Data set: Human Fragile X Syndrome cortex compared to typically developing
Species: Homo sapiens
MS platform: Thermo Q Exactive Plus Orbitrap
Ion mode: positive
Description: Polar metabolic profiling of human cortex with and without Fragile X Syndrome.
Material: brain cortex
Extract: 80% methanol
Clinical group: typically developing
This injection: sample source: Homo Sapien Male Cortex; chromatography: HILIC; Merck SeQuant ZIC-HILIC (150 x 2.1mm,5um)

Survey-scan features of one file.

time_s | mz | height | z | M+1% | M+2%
865 | 97.065 | 4.1e4 | - | - | -
865 | 145.134 | 4.0e4 | - | - | -
866 | 120.972 | 5.0e4 | - | - | -
866 | 144.102 | 4.5e4 | - | - | -
866 | 155.982 | 4.1e4 | - | - | -
868 | 212.164 | 4.5e4 | - | - | -
869 | 105.954 | 4.0e4 | - | - | -
870 | 988.407 | 1.4e5 | - | - | -
873 | 651.669 | 5.1e4 | - | - | -
875 | 75.056 | 4.7e4 | - | - | -
875 | 95.050 | 4.5e4 | - | - | -
876 | 884.786 | 1.0e5 | - | - | -
876 | 101.116 | 4.7e4 | - | - | -
878 | 203.052 | 3.8e4 | - | - | -
881 | 767.511 | 7.5e4 | - | - | -
881 | 907.052 | 5.8e4 | - | - | -
881 | 201.973 | 3.9e4 | - | - | -
882 | 933.496 | 5.3e4 | - | - | -
882 | 124.076 | 5.0e4 | - | - | -
882 | 213.094 | 4.3e4 | - | - | -
884 | 215.154 | 7.4e5 | 1 | 9 | -
884 | 243.186 | 1.2e5 | - | - | -
884 | 158.083 | 8.9e4 | - | - | -
884 | 101.108 | 6.5e4 | - | - | -
884 | 314.269 | 4.7e4 | - | - | -
884 | 145.134 | 4.3e4 | - | - | -
885 | 159.149 | 4.8e4 | - | - | -
885 | 130.123 | 4.3e4 | - | - | -
891 | 275.208 | 8.6e4 | - | - | -
891 | 840.451 | 8.5e4 | - | - | -
891 | 159.075 | 6.0e4 | - | - | -
891 | 884.892 | 4.6e4 | - | - | -
891 | 160.170 | 4.3e4 | - | - | -
892 | 119.086 | 7.6e5 | - | - | -
892 | 217.107 | 4.2e4 | - | - | -
892 | 365.207 | 3.8e4 | - | - | -
892 | 251.070 | 3.4e4 | - | - | -
894 | 933.775 | 1.7e5 | - | - | -
894 | 175.131 | 5.1e4 | - | - | -
895 | 988.877 | 1.0e5 | - | - | -
895 | 884.948 | 7.6e4 | - | - | -
895 | 126.055 | 4.0e4 | - | - | -
897 | 988.819 | 1.3e5 | - | - | -
897 | 162.929 | 3.4e4 | - | - | -
898 | 884.418 | 6.9e4 | - | - | -
900 | 118.083 | 5.6e4 | - | - | -
900 | 212.087 | 5.3e4 | - | - | -
900 | 253.216 | 4.5e4 | - | - | -
900 | 109.076 | 4.1e4 | - | - | -
901 | 154.086 | 3.9e4 | - | - | -
903 | 884.734 | 9.9e4 | - | - | -
903 | 988.349 | 7.4e4 | - | - | -
903 | 884.787 | 7.2e4 | - | - | -
906 | 933.608 | 2.1e5 | - | - | -
906 | 319.234 | 1.0e5 | - | - | -
906 | 121.966 | 4.6e4 | - | - | -
907 | 988.466 | 9.4e4 | - | - | -
907 | 143.094 | 6.0e4 | - | - | -
907 | 160.170 | 4.3e4 | - | - | -
907 | 126.091 | 4.2e4 | - | - | -
910 | 218.211 | 5.2e4 | - | - | -
910 | 143.154 | 4.2e4 | - | - | -
910 | 202.217 | 4.1e4 | - | - | -
910 | 112.076 | 3.8e4 | - | - | -
911 | 933.885 | 1.1e5 | - | - | -
911 | 118.091 | 5.7e4 | - | - | -
911 | 109.076 | 5.5e4 | - | - | -
911 | 111.117 | 4.1e4 | - | - | -
911 | 153.091 | 3.9e4 | - | - | -
914 | 884.839 | 1.2e5 | - | - | -
914 | 159.075 | 6.6e4 | - | - | -
914 | 136.087 | 3.5e4 | - | - | -
916 | 119.086 | 7.6e5 | - | - | -
916 | 162.929 | 4.7e4 | - | - | -
917 | 184.073 | 5.8e4 | - | - | -
919 | 159.149 | 4.9e4 | - | - | -
919 | 124.076 | 4.1e4 | - | - | -
919 | 288.955 | 4.0e4 | - | - | -
919 | 79.022 | 3.7e4 | - | - | -
920 | 933.496 | 7.2e4 | - | - | -
920 | 122.071 | 4.8e4 | - | - | -
920 | 163.075 | 4.1e4 | - | - | -
923 | 139.050 | 5.2e4 | - | - | -
923 | 155.982 | 4.4e4 | - | - | -
923 | 107.086 | 3.8e4 | - | - | -
925 | 182.165 | 4.4e4 | - | - | -
925 | 164.128 | 4.2e4 | - | - | -
925 | 136.076 | 4.0e4 | - | - | -
926 | 152.107 | 4.9e4 | - | - | -
926 | 130.123 | 4.8e4 | - | - | -
926 | 155.107 | 3.7e4 | - | - | -
929 | 988.703 | 1.3e5 | - | - | -
929 | 933.997 | 9.6e4 | - | - | -
930 | 139.075 | 4.3e4 | - | - | -
930 | 212.106 | 4.3e4 | - | - | -
932 | 233.968 | 4.4e4 | - | - | -
933 | 218.211 | 4.6e4 | - | - | -
933 | 242.175 | 4.2e4 | - | - | -
933 | 271.227 | 4.1e4 | - | - | -
933 | 109.076 | 3.7e4 | - | - | -
933 | 79.022 | 3.6e4 | - | - | -
935 | 884.577 | 7.7e4 | - | - | -
935 | 98.072 | 5.2e4 | - | - | -
936 | 933.941 | 1.0e5 | - | - | -
936 | 222.112 | 5.2e4 | - | - | -
936 | 140.011 | 4.2e4 | - | - | -
938 | 933.551 | 9.4e4 | - | - | -
938 | 126.091 | 3.9e4 | - | - | -
939 | 215.154 | 5.9e5 | 1 | 14 | -
939 | 933.608 | 1.4e5 | - | - | -
939 | 884.840 | 9.2e4 | - | - | -
939 | 202.217 | 5.3e4 | - | - | -
939 | 121.966 | 5.0e4 | - | - | -
939 | 112.051 | 4.1e4 | - | - | -
939 | 154.123 | 3.5e4 | - | - | -
941 | 988.762 | 9.4e4 | - | - | -
941 | 722.511 | 6.5e4 | - | - | -
944 | 136.112 | 3.3e4 | - | - | -
945 | 111.117 | 4.3e4 | - | - | -
946 | 988.584 | 1.2e5 | - | - | -
946 | 162.929 | 4.4e4 | - | - | -
948 | 351.937 | 4.0e4 | - | - | -
951 | 884.522 | 6.6e4 | - | - | -
951 | 118.091 | 4.8e4 | - | - | -
951 | 212.105 | 4.4e4 | - | - | -
951 | 88.079 | 3.3e4 | - | - | -
954 | 884.682 | 5.4e4 | - | - | -
954 | 166.123 | 4.0e4 | - | - | -
954 | 138.091 | 3.9e4 | - | - | -
955 | 101.116 | 5.8e4 | - | - | -
955 | 169.097 | 4.5e4 | - | - | -
955 | 288.955 | 4.3e4 | - | - | -
957 | 156.050 | 3.6e4 | - | - | -
958 | 184.073 | 4.1e4 | - | - | -
958 | 109.076 | 3.7e4 | - | - | -
960 | 988.760 | 1.0e5 | - | - | -
960 | 133.086 | 3.1e4 | - | - | -
961 | 374.903 | 4.4e4 | - | - | -
963 | 988.643 | 9.3e4 | - | - | -
963 | 137.025 | 3.6e4 | - | - | -
965 | 238.167 | 4.1e4 | - | - | -
967 | 183.102 | 4.2e4 | - | - | -
967 | 155.990 | 4.1e4 | - | - | -
967 | 125.020 | 3.2e4 | - | - | -
968 | 253.216 | 5.1e4 | - | - | -
971 | 242.175 | 4.6e4 | - | - | -
971 | 251.070 | 4.4e4 | - | - | -
971 | 141.102 | 3.2e4 | - | - | -
973 | 874.617 | 6.2e4 | - | - | -
973 | 118.091 | 5.0e4 | - | - | -
973 | 129.048 | 4.4e4 | - | - | -
973 | 155.982 | 3.8e4 | - | - | -
974 | 147.113 | 4.6e4 | - | - | -
974 | 212.105 | 4.3e4 | - | - | -
974 | 198.185 | 4.3e4 | - | - | -
976 | 180.138 | 4.6e4 | - | - | -
977 | 933.608 | 7.5e4 | - | - | -
977 | 884.577 | 6.2e4 | - | - | -
979 | 119.086 | 8.0e5 | - | - | -
979 | 118.091 | 5.3e4 | - | - | -
979 | 86.006 | 5.1e4 | - | - | -
979 | 154.086 | 4.2e4 | - | - | -
979 | 210.196 | 3.9e4 | - | - | -
982 | 365.207 | 4.5e4 | - | - | -
983 | 288.195 | 4.0e4 | - | - | -
